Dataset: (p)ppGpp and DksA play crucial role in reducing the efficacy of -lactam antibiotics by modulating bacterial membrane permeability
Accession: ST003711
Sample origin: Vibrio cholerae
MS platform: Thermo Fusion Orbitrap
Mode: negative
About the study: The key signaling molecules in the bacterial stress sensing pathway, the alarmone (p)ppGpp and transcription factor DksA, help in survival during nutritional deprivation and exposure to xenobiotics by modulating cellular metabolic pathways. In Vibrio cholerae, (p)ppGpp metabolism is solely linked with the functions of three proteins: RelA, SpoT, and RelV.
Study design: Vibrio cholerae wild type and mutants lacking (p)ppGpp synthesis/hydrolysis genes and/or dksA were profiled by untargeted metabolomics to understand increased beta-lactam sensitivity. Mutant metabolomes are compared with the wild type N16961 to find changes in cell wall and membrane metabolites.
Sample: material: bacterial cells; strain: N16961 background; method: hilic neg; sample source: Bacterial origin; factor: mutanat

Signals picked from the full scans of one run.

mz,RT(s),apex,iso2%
931.2611,134,1.5e4,-
945.2611,134,1.4e4,-
353.9875,134,1.4e4,-
781.0094,134,1.4e4,-
606.9938,134,1.3e4,-
941.5172,134,1.3e4,-
621.9995,134,1.1e4,-
319.2411,134,1.1e4,-
555.3222,134,9.7e3,-
835.7599,134,8.1e3,-
365.2466,136,4.8e4,-
127.0166,136,3.8e4,-
943.0150,136,3.4e4,-
496.9938,136,2.8e4,-
553.3253,136,2.7e4,-
83.0249,136,2.4e4,-
393.2780,136,2.3e4,-
551.3282,136,2.1e4,-
438.4850,136,1.8e4,-
845.6486,136,1.7e4,-
943.7638,136,1.7e4,-
291.2098,136,1.7e4,-
367.2437,136,1.7e4,-
764.0071,136,1.5e4,-
728.6717,136,1.4e4,-
129.0137,136,1.3e4,-
352.9890,136,1.1e4,-
73.0293,138,5.0e4,-
173.0819,138,3.7e4,-
130.0508,138,1.9e4,-
215.1289,138,1.6e4,-
201.1133,138,1.4e4,-
304.9783,138,1.2e4,-
178.9496,138,9.6e3,-
143.0712,140,4.2e4,-
159.0662,140,3.2e4,-
112.9991,140,2.4e4,-
131.0712,140,1.5e4,-
172.0978,140,1.2e4,-
173.1182,140,8.3e3,-
88.0038,141,6.5e4,-
142.0508,141,5.9e4,-
129.0192,141,5.4e4,-
362.0689,141,5.2e4,-
98.0246,141,5.1e4,-
158.0822,141,4.1e4,-
130.8891,141,3.9e4,-
144.8696,141,3.8e4,-
128.8920,141,3.6e4,-
144.0665,141,2.7e4,-
166.8364,141,1.6e4,-
173.0455,141,1.4e4,-
141.0192,141,1.1e4,-
166.9837,141,1.1e4,-
183.1026,141,1.0e4,-
185.0819,141,9.5e3,-
163.0400,141,8.4e3,-
162.8422,143,6.4e4,-
164.8394,143,5.5e4,-
112.0402,143,3.1e4,-
144.0301,143,2.9e4,-
292.0707,143,2.7e4,-
145.0869,143,1.6e4,-
132.8862,143,1.2e4,-
264.0551,143,1.1e4,-
159.1026,143,1.1e4,-
157.0505,143,1.1e4,-
159.0298,143,1.1e4,-
96.0089,143,8.3e3,-
113.0606,143,8.3e3,-
192.9586,143,6.9e3,-
287.0554,145,6.0e4,-
80.9650,145,5.1e4,-
151.0611,145,4.4e4,-
78.0347,145,4.1e4,-
282.0331,145,2.9e4,-
123.0216,145,2.7e4,-
336.1698,145,2.4e4,-
181.0273,145,2.2e4,-
289.0525,145,2.0e4,-
262.0395,145,1.8e4,-
277.8023,145,1.3e4,-
280.2843,145,1.2e4,-
294.0677,145,1.2e4,-
192.0527,145,1.1e4,-
96.9219,145,9.7e3,-
156.0301,145,8.8e3,-
199.1340,145,8.7e3,-
170.0238,145,8.5e3,-
117.0555,145,8.0e3,-
161.8422,145,7.9e3,-
295.0337,145,7.7e3,-
197.0568,145,7.4e3,-
217.0718,145,7.1e3,-
127.0763,145,7.0e3,-
219.0875,145,7.0e3,-
151.0399,145,6.9e3,-
164.0352,145,6.7e3,-
199.0976,145,6.5e3,-
261.0552,145,5.8e3,-
164.8360,147,6.0e4,-
366.0943,147,5.4e4,-
304.8964,147,5.3e4,-
322.8675,147,4.5e4,-
300.1929,147,3.3e4,-
268.9200,147,3.2e4,-
118.9181,147,2.7e4,-
186.8285,147,2.1e4,-
406.6296,147,1.9e4,-
244.9405,147,1.9e4,-
166.8605,147,1.8e4,-
168.8575,147,1.7e4,-
246.9377,147,1.7e4,-
482.5593,147,1.6e4,-
82.9540,147,1.5e4,-
558.4892,147,1.0e4,-
158.8466,147,9.9e3,-
83.0501,147,9.8e3,-
160.8436,147,9.7e3,-
124.0402,147,7.8e3,-
167.8367,147,7.8e3,-
155.0712,147,6.8e3,-
141.0556,147,6.1e3,-
334.6942,149,5.6e4,-
256.7672,149,5.4e4,-
260.7614,149,4.2e4,-
254.9352,149,3.8e4,-
137.8917,149,3.1e4,-
132.8678,149,2.8e4,-
336.6913,149,2.6e4,-
286.8912,149,2.1e4,-
408.6270,149,2.0e4,-
127.0147,149,1.9e4,-
136.8927,149,1.7e4,-
262.7589,149,1.5e4,-
480.5622,149,1.4e4,-
116.9723,149,1.2e4,-
484.5566,149,1.2e4,-
410.6240,149,1.1e4,-
232.1193,149,1.1e4,-
171.0775,149,1.1e4,-
464.5879,149,5.6e3,-
340.2243,149,5.4e3,-
132.9001,150,4.0e4,-
125.0009,150,3.3e4,-
217.0031,150,2.9e4,-
243.9681,150,2.8e4,-
155.0460,150,1.9e4,-
240.7933,150,1.4e4,-
146.9829,150,1.3e4,-
201.0255,150,1.0e4,-
234.9760,150,9.7e3,-
392.6528,150,8.3e3,-
329.1104,152,4.8e4,-
103.0399,152,3.2e4,-
330.6998,152,3.2e4,-
316.7228,152,3.0e4,-
213.8892,152,2.3e4,-
263.0192,152,2.2e4,-
318.7200,152,2.1e4,-
242.7903,152,1.7e4,-
215.8864,152,1.5e4,-
147.0297,152,1.5e4,-
188.0565,152,1.1e4,-
390.6556,152,8.4e3,-
404.6322,152,8.1e3,-
112.9878,152,7.9e3,-
394.8028,152,7.0e3,-
138.8899,152,7.0e3,-
201.0598,152,6.9e3,-
556.4921,152,6.7e3,-
195.0875,152,6.6e3,-
486.5538,152,5.2e3,-
330.2037,154,5.7e4,-
110.0246,154,4.0e4,-
152.0352,154,3.6e4,-
221.0668,154,2.0e4,-
360.9982,154,1.5e4,-
244.7876,154,1.2e4,-
434.0044,154,1.1e4,-
502.8342,154,1.0e4,-
466.5853,154,9.9e3,-
426.9041,154,8.2e3,-
201.8020,154,8.2e3,-
243.1085,154,8.1e3,-
320.7173,154,7.8e3,-
232.9756,154,7.1e3,-
376.9509,154,7.1e3,-
257.2399,154,7.0e3,-
119.9468,154,5.4e3,-
230.1035,156,4.7e4,-
352.9716,156,3.8e4,-
281.0866,156,3.6e4,-
281.0923,156,3.4e4,-
279.2331,156,3.4e4,-
243.0984,156,2.9e4,-
185.0567,156,2.6e4,-
132.0124,156,2.3e4,-
243.0158,156,2.2e4,-
316.9949,157,6.2e4,37
